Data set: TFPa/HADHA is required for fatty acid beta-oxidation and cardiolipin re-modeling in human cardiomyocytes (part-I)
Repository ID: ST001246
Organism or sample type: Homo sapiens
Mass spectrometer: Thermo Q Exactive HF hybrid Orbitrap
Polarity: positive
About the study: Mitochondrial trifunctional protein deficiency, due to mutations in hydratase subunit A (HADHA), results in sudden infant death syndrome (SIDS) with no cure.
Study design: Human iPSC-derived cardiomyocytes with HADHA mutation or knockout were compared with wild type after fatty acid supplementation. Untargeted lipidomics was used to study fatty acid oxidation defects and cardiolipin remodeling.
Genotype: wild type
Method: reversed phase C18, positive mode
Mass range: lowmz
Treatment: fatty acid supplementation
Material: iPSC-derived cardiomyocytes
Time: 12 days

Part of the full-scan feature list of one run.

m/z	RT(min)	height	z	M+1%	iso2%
579.5823	6.64	2.0e6	-	-	-
649.5167	6.64	8.0e5	1	41	13
644.5612	6.64	7.3e5	1	48	8
666.6871	6.64	6.5e5	-	-	-
825.6573	6.64	4.8e5	1	66	-
680.7033	6.64	3.0e5	1	50	-
601.5642	6.65	3.3e5	1	41	-
778.5718	6.65	3.0e5	-	-	-
553.4592	6.66	1.9e6	1	40	9
632.5978	6.66	1.4e6	1	37	-
618.5819	6.66	1.0e6	1	45	11
419.3518	6.66	1.0e6	1	34	-
569.4333	6.66	9.5e5	1	35	5
824.6528	6.66	8.3e5	-	-	-
693.5431	6.66	7.9e5	1	37	9
688.5877	6.66	7.5e5	1	48	-
531.4770	6.66	6.9e5	1	37	-
842.6636	6.66	5.9e5	1	57	-
575.5149	6.66	5.8e5	-	-	-
604.5665	6.66	5.4e5	1	42	-
137.1233	6.66	4.1e5	-	-	-
492.4405	6.66	3.6e5	1	30	-
149.0598	6.66	2.8e5	-	-	-
137.1266	6.66	2.5e5	-	-	-
750.5578	6.66	2.5e5	-	-	-
590.5508	6.66	3.4e5	1	41	-
435.3218	6.69	3.0e5	-	-	-
869.6066	6.69	1.8e5	-	-	-
846.6232	6.70	3.7e5	1	53	-
868.6035	6.70	1.7e5	-	-	-
608.4736	6.71	2.3e5	-	-	-
625.5165	6.72	3.0e5	1	54	-
437.3455	6.72	2.5e5	-	-	-
1160.0023	6.72	6.4e5	1	72	32
656.6187	6.72	2.9e5	1	58	-
826.5689	6.72	1.8e5	-	-	-
196.1592	6.72	1.7e5	-	-	-
659.4828	6.72	1.6e5	-	-	-
666.6875	6.73	1.6e6	-	-	-
601.5644	6.73	1.1e6	1	42	-
313.2736	6.73	7.8e5	-	-	-
680.7031	6.73	6.9e5	-	-	-
607.4699	6.73	6.3e5	-	-	-
551.5031	6.73	6.2e5	1	38	-
670.6346	6.73	4.9e5	1	35	-
624.6411	6.73	4.6e5	1	42	-
651.5322	6.73	4.2e5	1	51	-
783.6088	6.73	4.0e5	-	-	-
649.4544	6.73	3.4e5	1	46	42
646.5768	6.73	2.4e5	-	-	-
579.2930	6.73	2.4e5	-	-	-
537.3949	6.73	2.2e5	1	30	-
615.5746	6.73	2.1e5	-	-	-
869.6462	6.73	2.1e5	1	62	-
629.5502	6.73	1.9e5	-	-	-
981.7736	6.73	1.9e5	1	72	-
620.5615	6.73	1.9e5	-	-	-
603.5354	6.73	1.8e5	-	-	-
652.6710	6.73	1.7e5	-	-	-
623.6194	6.73	1.7e5	-	-	-
826.6681	6.75	4.1e5	1	45	-
1186.0173	6.75	3.3e5	1	86	-
804.5868	6.75	2.7e5	-	-	-
667.6905	6.76	7.9e5	1	26	-
681.7067	6.76	3.2e5	-	-	-
633.4858	6.77	4.5e5	-	-	-
214.9537	6.77	1.8e5	-	-	-
213.2309	6.77	1.8e5	-	-	-
619.5182	6.78	6.1e5	1	24	-
668.6179	6.78	2.3e5	-	-	-
868.6787	6.78	2.1e5	1	58	-
640.5872	6.78	8.9e5	1	34	-
198.1767	6.78	3.2e5	-	-	-
595.5298	6.78	2.0e5	1	61	-
130.1612	6.79	5.3e5	-	-	-
135.0838	6.79	5.0e5	-	-	-
696.6505	6.79	4.4e5	1	45	-
682.6346	6.79	4.1e5	1	45	-
675.4701	6.79	2.7e5	-	-	-
158.1539	6.79	1.8e5	-	-	-
815.7003	6.80	1.6e6	1	65	13
690.6050	6.80	1.6e6	1	51	13
683.5014	6.80	1.0e6	1	44	23
577.5189	6.80	8.6e5	1	39	-
746.6661	6.80	8.2e5	1	47	-
732.6504	6.80	6.9e5	1	52	9
689.5847	6.80	6.1e5	-	-	-
341.3051	6.80	5.6e5	1	31	-
645.5445	6.80	5.4e5	1	41	-
339.2895	6.80	5.3e5	1	24	-
718.6347	6.80	3.3e5	1	39	-
837.6819	6.80	3.1e5	1	54	-
725.4859	6.80	3.0e5	-	-	-
634.4884	6.80	1.9e5	-	-	-
165.6400	6.80	1.9e5	-	-	-
166.8788	6.80	1.8e5	-	-	-
776.6069	6.80	1.7e5	-	-	-
214.0991	6.80	7.7e5	-	-	-
217.9696	6.80	1.6e5	-	-	-
129.1023	6.82	7.1e5	-	-	-
693.5431	6.82	4.5e5	1	43	-
796.5823	6.82	3.9e5	1	43	-
750.5581	6.82	3.5e5	1	48	13
832.6640	6.82	2.0e6	1	58	19
810.6823	6.82	1.1e6	1	45	14
774.6010	6.82	1.0e6	1	54	-
789.6848	6.82	7.4e5	1	57	-
552.5714	6.82	5.7e5	1	31	-
688.5879	6.82	3.8e5	-	-	-
818.5632	6.82	1.9e5	-	-	-
214.0705	6.83	1.8e5	-	-	-
213.2318	6.85	1.9e5	-	-	-
594.5820	6.86	1.9e6	1	39	8
156.1132	6.86	1.3e6	-	-	-
804.5879	6.86	1.1e6	1	59	14
784.6656	6.86	7.1e5	1	48	-
620.5975	6.86	3.8e5	1	62	-
194.1173	6.86	3.5e5	-	-	-
603.5349	6.86	3.4e5	1	41	-
681.6870	6.86	3.2e5	1	49	-
659.5016	6.86	3.0e5	1	34	-
464.3733	6.86	2.9e5	-	-	-
722.6663	6.86	2.4e5	1	62	-
708.6504	6.86	2.1e5	1	56	-
419.3157	6.86	1.7e5	-	-	-
806.6478	6.86	1.5e6	1	51	12
616.5638	6.86	1.4e6	1	41	8
576.5714	6.86	5.8e5	1	39	-
826.5699	6.86	5.7e5	1	56	9
666.6048	6.86	4.0e5	1	42	-
800.6165	6.86	3.3e5	1	57	-
371.2404	6.86	2.9e5	-	-	-
124.0870	6.87	3.5e5	-	-	-
493.4082	6.87	3.2e5	1	13	-
578.5871	6.89	1.2e6	1	43	9
665.6920	6.89	3.0e5	1	53	-
600.5690	6.89	2.9e5	1	54	-
824.6157	6.89	2.4e5	1	53	-
801.6862	6.90	7.1e5	1	55	13
808.6196	6.90	2.2e5	-	-	-
800.6527	6.91	2.0e5	-	-	-
628.6025	6.93	9.4e5	1	47	12
214.1013	6.93	8.4e5	-	-	-
669.5459	6.93	4.2e5	1	63	-
664.5877	6.93	4.1e5	-	-	-
733.7183	6.93	3.8e5	-	-	-
214.0740	6.93	3.7e5	-	-	-
214.1087	6.93	2.4e5	-	-	-
747.7333	6.93	2.2e5	1	62	-
690.6502	6.93	1.8e5	-	-	-
198.1767	6.94	2.6e5	-	-	-
213.2318	6.94	1.7e5	-	-	-
214.9536	6.94	1.6e5	-	-	-
642.5797	6.94	6.6e5	-	-	-
196.1592	6.94	1.6e5	-	-	-
620.5977	6.95	6.6e5	1	49	-
602.5867	6.95	2.1e5	1	43	-
734.7214	6.95	1.8e5	-	-	-
643.5814	6.96	3.7e5	-	-	-
164.9206	6.96	2.4e5	-	-	-
270.2295	6.96	2.0e5	-	-	-
130.1648	6.97	2.0e5	-	-	-
214.1462	6.97	1.9e5	-	-	-
214.1017	6.98	8.4e5	-	-	-
130.1533	7.00	1.8e5	-	-	-
196.1591	7.00	1.7e5	-	-	-
776.6526	7.00	1.7e5	1	58	-
149.0164	7.00	1.7e5	-	-	-
342.1678	7.00	1.6e5	-	-	-
691.4184	7.00	2.2e5	-	-	-
531.9902	7.02	2.1e5	-	-	-
802.6677	7.02	2.0e5	1	42	-
338.3417	7.02	1.9e5	-	-	-
531.4885	7.02	1.8e5	-	-	-
196.1806	7.03	1.6e5	-	-	-
218.9198	7.05	1.8e5	-	-	-
1136.8017	7.05	1.7e5	1	90	-
214.9526	7.06	1.8e5	-	-	-
186.0543	7.07	1.7e5	-	-	-
213.2318	7.07	1.6e5	-	-	-
669.5432	7.08	1.2e6	1	44	-
666.6874	7.08	1.1e6	1	50	-
637.6355	7.08	1.1e6	-	-	-
664.5877	7.08	1.1e6	1	49	-
148.3966	7.08	6.9e5	-	-	-
1186.1882	7.08	5.5e5	1	71	35
651.5325	7.08	4.7e5	1	54	-
652.6739	7.08	4.5e5	1	47	-
651.6510	7.08	3.1e5	-	-	-
148.6474	7.08	2.7e5	-	-	-
646.5770	7.08	2.4e5	-	-	-
206.8939	7.08	2.0e5	-	-	-
210.0841	7.08	1.7e5	-	-	-
893.7312	7.08	1.6e5	-	-	-
148.6512	7.08	1.6e5	-	-	-
135.0838	7.08	5.6e5	1	10	-
631.5539	7.08	4.4e5	1	40	-
148.4003	7.08	4.0e5	-	-	-
310.3126	7.08	2.4e5	-	-	-
647.5808	7.08	1.8e5	-	-	-
